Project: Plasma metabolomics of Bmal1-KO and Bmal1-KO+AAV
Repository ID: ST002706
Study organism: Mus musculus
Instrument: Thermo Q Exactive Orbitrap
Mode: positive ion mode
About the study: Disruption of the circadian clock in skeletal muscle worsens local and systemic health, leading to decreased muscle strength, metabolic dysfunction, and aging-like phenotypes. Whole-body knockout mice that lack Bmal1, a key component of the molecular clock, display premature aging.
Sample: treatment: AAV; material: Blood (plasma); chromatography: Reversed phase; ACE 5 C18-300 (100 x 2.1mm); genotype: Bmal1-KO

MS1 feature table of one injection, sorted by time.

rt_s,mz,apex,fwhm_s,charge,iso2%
882,365.135,2.1e5,7,1,-
883,163.075,7.9e5,7,1,-
883,89.507,6.5e5,2,-,-
883,343.153,4.1e5,7,1,-
883,330.335,3.9e5,4,1,-
883,468.388,1.3e5,4,1,-
883,360.179,1.6e5,6,1,-
883,808.580,6.6e5,46,-,-
884,448.341,1.5e5,3,1,-
884,508.339,1.5e5,3,1,-
884,89.507,6.3e5,1,-,-
884,526.430,6.4e5,5,1,6
885,100.510,1.3e5,34,-,-
885,90.507,1.9e5,13,-,-
886,89.507,6.6e5,3,-,-
887,758.567,4.6e5,17,1,-
887,832.581,1.8e5,18,-,-
887,424.363,1.4e5,3,1,-
887,782.564,1.4e5,26,1,-
887,806.567,5.9e5,16,1,-
887,550.385,3.6e5,4,1,8
888,223.096,1.3e5,4,-,-
888,90.507,1.9e5,3,-,-
888,165.091,1.8e5,6,-,-
889,89.507,6.9e5,2,-,-
889,91.054,3.3e5,2,1,-
889,90.507,2.1e5,1,-,-
889,335.124,1.6e5,2,-,-
889,190.049,1.4e5,4,-,-
890,301.140,3.8e5,4,1,-
890,424.340,6.0e5,3,1,6
890,275.257,3.0e5,3,-,-
890,90.507,1.7e5,1,-,-
891,281.661,1.9e5,5,2,-
891,547.354,9.2e5,10,1,-
892,310.662,7.2e5,6,-,-
892,302.175,2.4e5,5,-,-
892,331.675,2.3e5,6,2,-
892,320.167,1.7e5,5,-,-
892,551.829,2.7e5,5,1,-
892,468.344,1.8e5,4,1,-
892,309.163,1.5e5,5,-,-
892,380.337,1.5e5,4,1,-
892,289.647,1.5e5,5,1,-
892,311.662,1.2e5,6,-,-
892,330.674,2.8e5,5,-,-
892,303.192,1.5e5,5,2,-
893,551.330,4.5e5,5,1,16
893,524.685,1.9e5,2,1,-
893,309.664,1.4e5,6,-,-
893,443.334,2.0e5,5,-,-
893,239.148,1.3e5,6,-,-
893,506.354,1.3e5,3,-,-
894,562.325,2.2e5,10,-,-
894,421.350,1.7e5,5,-,-
896,445.118,1.3e5,3,1,31
896,90.526,2.3e5,23,-,-
896,463.130,1.6e5,3,1,-
896,89.507,7.5e5,7,-,-
896,329.268,5.3e5,3,1,-
896,311.257,1.8e5,3,1,-
897,90.507,2.0e5,6,-,-
897,336.309,1.6e5,3,1,-
898,399.307,1.4e5,5,1,-
898,195.122,3.5e5,5,1,-
898,302.656,1.7e5,5,2,-
898,377.325,5.3e5,5,1,-
898,572.367,4.2e5,4,1,6
901,89.507,7.4e5,3,-,-
901,90.507,2.1e5,1,-,-
901,403.283,1.5e5,3,1,-
902,275.257,2.1e5,3,1,-
903,151.096,9.3e5,5,1,-
903,285.289,1.6e5,2,1,-
904,333.299,4.1e5,5,1,-
904,351.329,2.6e5,5,1,-
904,99.014,2.0e5,12,-,-
904,90.507,2.2e5,4,-,-
905,146.980,1.9e5,120,-,-
906,110.522,7.4e5,99,-,-
906,89.507,9.1e5,11,-,-
906,420.762,2.2e5,55,-,-
907,109.023,5.5e5,97,-,-
907,154.990,3.9e5,98,-,-
907,90.507,2.1e5,3,-,-
908,241.215,2.1e5,9,1,-
908,77.999,1.2e5,48,-,-
908,113.964,2.1e5,87,-,-
908,141.958,2.7e5,57,-,-
909,379.283,2.2e5,3,1,-
909,97.515,2.4e5,77,-,-
910,182.985,1.0e6,67,-,-
910,417.335,2.7e5,3,1,-
910,403.231,1.6e5,3,1,-
910,111.117,8.5e5,3,1,-
910,304.247,1.5e5,3,1,-
910,287.221,1.3e5,3,-,-
910,107.070,3.8e5,6,-,-
910,289.273,1.9e5,6,-,-
910,144.982,4.3e5,126,-,-
910,311.255,1.3e5,6,1,-
911,89.060,1.4e5,6,-,-
911,306.299,1.7e5,5,1,-
913,576.401,1.2e5,6,1,-
914,225.618,8.0e5,3,2,-
914,247.131,1.3e5,3,2,-
914,245.226,6.8e5,3,1,-
914,246.131,3.1e5,3,2,-
914,281.246,1.6e5,3,1,-
915,226.618,2.1e5,3,-,-
915,382.243,1.8e5,2,2,-
915,205.105,5.1e5,3,2,-
915,206.105,1.4e5,3,-,-
915,217.632,1.3e5,3,2,-
916,834.597,7.3e5,106,-,-
916,540.445,1.9e5,6,-,-
916,300.289,1.5e5,3,-,-
917,510.390,1.8e5,7,1,-
917,89.507,8.2e5,7,-,-
917,90.507,2.2e5,9,-,-
917,280.263,1.5e5,3,-,-
920,89.507,8.5e5,4,-,-
921,496.419,3.4e5,6,-,-
922,90.507,2.3e5,3,-,-
923,89.507,8.1e5,3,-,-
923,90.507,2.3e5,2,-,-
924,263.236,6.4e5,3,1,-
924,337.272,3.5e5,3,1,-
924,245.226,1.2e5,3,1,-
924,205.105,1.6e5,3,2,-
925,225.618,1.9e5,3,2,-
925,452.393,7.0e5,6,1,5
925,835.601,3.7e5,108,-,-
926,303.231,3.0e5,3,1,-
927,90.507,2.5e5,4,-,-
927,650.437,1.7e5,9,-,-
929,228.231,1.5e5,4,1,-
929,352.320,2.0e5,3,1,-
930,89.507,7.6e5,3,-,-
930,343.284,2.6e5,37,-,-
930,391.340,2.5e5,7,1,-
931,538.385,1.1e6,6,1,7
931,408.367,9.1e5,7,1,4
931,195.122,2.3e5,8,-,-
931,90.507,2.5e5,3,-,-
931,560.367,1.3e5,6,1,-
933,343.786,1.2e5,33,-,-
933,89.507,7.5e5,1,-,-
933,90.507,2.3e5,1,-,-
934,89.507,6.6e5,2,-,-
934,90.507,2.2e5,2,-,-
934,279.231,8.5e5,3,1,-
934,333.150,2.1e5,3,1,39
935,813.610,2.2e5,121,-,-
935,432.763,1.5e5,61,-,-
936,251.046,2.1e5,3,1,-
936,703.573,2.8e5,49,1,-
936,90.507,2.2e5,2,-,-
936,255.231,1.4e5,22,1,-
937,89.507,6.6e5,3,-,-
937,364.341,7.6e5,7,1,-
937,151.096,5.7e5,7,1,-
937,347.314,2.1e5,7,1,-
939,701.558,2.1e5,29,-,-
939,393.296,1.3e5,10,-,-
939,388.341,1.4e5,9,1,-
939,371.314,8.0e5,10,1,4
939,408.367,5.8e5,4,-,-
939,90.507,2.7e5,5,-,-
940,391.340,1.4e5,4,-,-
940,342.277,1.6e5,23,-,-
941,89.507,6.5e5,2,-,-
944,400.341,7.8e5,5,1,4
944,89.507,6.1e5,3,-,-
945,107.070,2.5e5,8,-,-
946,90.507,2.4e5,5,-,-
946,364.341,4.7e5,4,-,-
947,554.174,3.0e5,3,1,34
947,371.100,1.7e5,4,1,-
948,89.507,6.2e5,5,-,-
948,90.507,2.3e5,2,-,-
950,90.507,2.3e5,1,-,-
950,311.236,1.2e5,2,1,-
950,383.165,1.6e5,3,1,41
951,89.507,6.0e5,3,-,-
951,90.507,2.4e5,1,-,-
952,235.205,1.5e5,5,-,-
952,90.507,2.4e5,1,-,-
954,90.507,2.2e5,1,-,-
954,270.278,1.8e5,4,1,-
954,426.356,8.6e5,5,1,5
956,313.273,2.8e5,3,1,-
956,331.283,5.2e5,3,1,-
957,347.314,1.4e5,4,1,-
959,89.507,5.5e5,6,-,-
960,90.507,2.4e5,3,-,-
962,255.231,2.6e5,4,1,-
962,200.164,1.8e5,4,1,-
963,350.177,1.3e5,3,1,61
964,265.252,5.7e5,3,1,-
964,90.507,2.2e5,4,-,-
964,226.626,1.8e5,3,2,-
964,247.139,1.3e5,3,2,-
964,369.350,6.8e5,128,-,-
964,359.165,1.5e5,4,1,58
965,256.262,4.1e5,4,1,-
965,287.236,1.4e5,3,1,-
967,90.507,2.3e5,3,-,-
968,89.507,4.6e5,2,-,-
968,337.234,1.7e5,4,1,-
968,332.278,4.4e5,4,1,-
969,89.507,4.6e5,3,-,-
969,90.507,2.5e5,1,-,-
969,90.507,2.4e5,2,-,-
971,282.278,1.1e6,4,1,-
972,331.283,1.9e5,5,-,-
973,331.262,2.9e5,2,-,-
973,462.360,1.5e5,26,1,-
975,89.507,4.4e5,3,-,-
976,90.507,2.8e5,4,-,-
977,89.507,4.5e5,1,-,-
977,578.416,2.3e5,8,-,-
978,90.507,2.6e5,5,-,-
979,104.107,2.9e5,9,-,-
979,370.354,2.1e5,128,1,-
979,339.288,1.7e5,4,1,-
979,357.299,5.2e5,3,1,-
979,574.382,4.5e5,4,1,7
979,339.161,1.4e5,5,-,-
980,442.406,3.5e5,86,-,-
980,856.580,1.4e5,8,-,-
980,337.166,3.6e5,4,-,-
980,376.192,2.1e5,4,1,-
980,780.548,1.9e5,9,1,-
980,335.165,2.5e5,4,-,-
980,263.236,5.4e5,4,1,-
981,443.409,1.2e5,82,-,-
981,89.507,3.9e5,3,-,-
982,90.507,2.5e5,1,-,-
983,89.507,3.9e5,1,-,-
983,100.510,1.7e5,106,-,-
984,91.505,1.3e5,92,-,-
984,282.278,1.5e5,7,-,-
986,90.507,3.0e5,4,-,-
986,99.512,4.2e5,113,-,-
987,269.225,9.8e5,3,1,3
987,90.507,2.5e5,2,-,-
990,90.507,3.0e5,3,-,-
990,171.993,1.3e5,1,-,-
992,90.507,2.8e5,1,-,-
992,89.507,3.7e5,4,-,-
993,98.014,2.0e5,114,-,-
994,89.507,3.3e5,2,-,-
995,331.262,3.4e5,3,1,-
995,383.366,3.0e5,38,1,-
997,89.507,3.4e5,8,-,-
998,830.566,1.3e5,36,-,-
998,90.507,2.8e5,3,-,-
1000,391.283,7.3e5,9,1,-
1002,772.582,2.0e5,109,-,-
1004,837.616,1.7e5,124,-,-
1005,90.507,3.0e5,2,-,-
1006,628.193,2.8e5,3,1,42
1006,813.682,1.2e5,88,-,-
1008,91.505,1.2e5,13,-,-
1008,100.076,1.2e5,108,-,-
1008,90.507,2.9e5,6,-,-
1008,89.507,2.7e5,3,-,-
1008,112.520,1.4e5,86,-,-
1009,208.169,3.5e5,3,-,-
1009,209.153,3.1e5,4,1,-
1009,198.185,2.5e5,3,-,-
1009,191.142,1.4e5,3,-,-
1009,408.307,7.1e5,3,1,4
1009,244.190,5.0e5,4,1,-
1009,211.168,1.7e5,4,1,-
1009,165.091,1.5e5,28,-,-
1010,675.674,4.5e5,4,1,16
1010,317.304,1.2e5,2,-,-
1010,109.522,5.6e5,127,-,-
1011,111.522,3.3e5,123,-,-
1011,89.507,2.5e5,4,-,-
1011,186.980,1.6e5,32,-,-
1011,321.314,1.3e5,5,1,-
1011,367.332,1.3e5,51,1,-
1011,226.011,1.2e5,17,-,-
1012,171.149,1.7e5,127,-,-
1012,90.507,2.7e5,3,-,-
1012,165.113,2.0e5,36,1,-
1013,247.166,4.3e5,60,1,-
1013,230.139,2.3e5,37,-,-
1013,101.071,9.5e5,26,-,-
1013,105.042,3.4e5,15,-,-
1013,88.076,1.8e5,128,-,-
1013,763.593,1.4e5,51,-,-
1015,734.567,3.2e5,30,-,-
1015,119.089,2.6e5,33,-,-
1016,87.056,1.3e5,23,-,-
1016,762.590,6.6e5,74,-,-
1016,123.092,1.7e5,87,-,-
1016,814.622,1.2e5,112,-,-
1017,131.533,1.0e6,20,-,-
1017,132.531,3.9e5,20,-,-
1017,113.017,2.4e5,123,-,-
1017,89.507,2.3e5,7,-,-
1017,836.611,3.4e5,127,-,-
1017,735.570,1.6e5,30,-,-
1018,312.325,2.4e5,6,1,-
1019,90.507,2.9e5,6,-,-
1019,122.547,1.4e5,20,-,-
1020,184.985,4.0e5,36,-,-
1020,804.548,3.5e5,8,1,-
1020,226.179,1.0e6,1,-,-
1020,244.190,8.4e5,1,-,-
1020,208.169,1.4e5,1,-,-
1021,110.071,9.1e5,1,-,-
1021,103.087,3.4e5,1,-,-
1021,97.076,3.2e5,20,-,-
1021,117.066,4.9e5,2,-,-
1021,138.102,2.3e5,2,-,-
1021,74.060,1.7e5,2,-,-
1021,95.061,4.3e5,2,-,-
1021,141.065,2.7e5,2,-,-
1021,84.045,1.5e5,5,-,-
1021,141.078,1.2e5,2,-,-
1021,122.071,4.7e5,3,-,-
1021,154.060,3.0e5,3,-,-
1021,204.137,1.7e5,3,-,-
1021,152.081,1.3e5,3,-,-
1022,149.094,4.4e5,3,-,-
1022,165.076,4.1e5,3,-,-
1022,181.108,3.6e5,2,1,-
1022,154.097,2.7e5,3,-,-
1022,183.087,2.2e5,2,-,-
1022,166.097,2.1e5,25,-,-
1022,109.064,1.7e5,2,-,-
1022,96.069,1.6e5,2,-,-
1022,149.082,1.1e6,3,1,-
1022,115.050,8.2e5,5,-,-
1022,138.066,8.0e5,3,-,-
1022,96.056,6.5e5,2,-,-
1022,176.105,2.2e5,2,-,-
1022,97.040,1.7e5,5,-,-
1022,74.048,1.6e5,2,-,-
1022,108.068,1.6e5,2,-,-
1022,157.085,1.4e5,2,-,-
1022,162.090,1.4e5,2,-,-
1022,142.061,1.3e5,2,-,-
1022,125.071,9.0e5,5,1,-
1022,112.063,8.8e5,2,-,-
1022,137.082,5.0e5,4,-,-
1022,94.053,3.1e5,2,-,-
1022,127.050,2.7e5,2,-,-
1022,152.045,1.4e5,2,-,-
1022,202.108,1.0e6,3,1,-
1022,126.066,8.2e5,4,-,-
1022,167.092,5.7e5,3,1,-
1022,220.118,2.7e5,3,-,-
1022,137.094,8.3e5,4,-,-
1022,161.082,8.1e5,5,-,-
1022,120.056,6.6e5,4,-,-
1022,107.060,5.5e5,4,-,-
1022,169.084,2.7e5,4,-,-
1023,98.048,4.9e5,5,-,-
1024,91.054,2.4e5,2,-,-
1027,124.083,7.7e5,2,-,-
1027,84.056,4.7e5,2,-,-
1029,84.056,2.2e5,1,-,-
1030,144.065,1.3e5,15,1,-
1030,84.056,1.5e5,2,-,-
1035,85.040,4.3e5,3,-,-
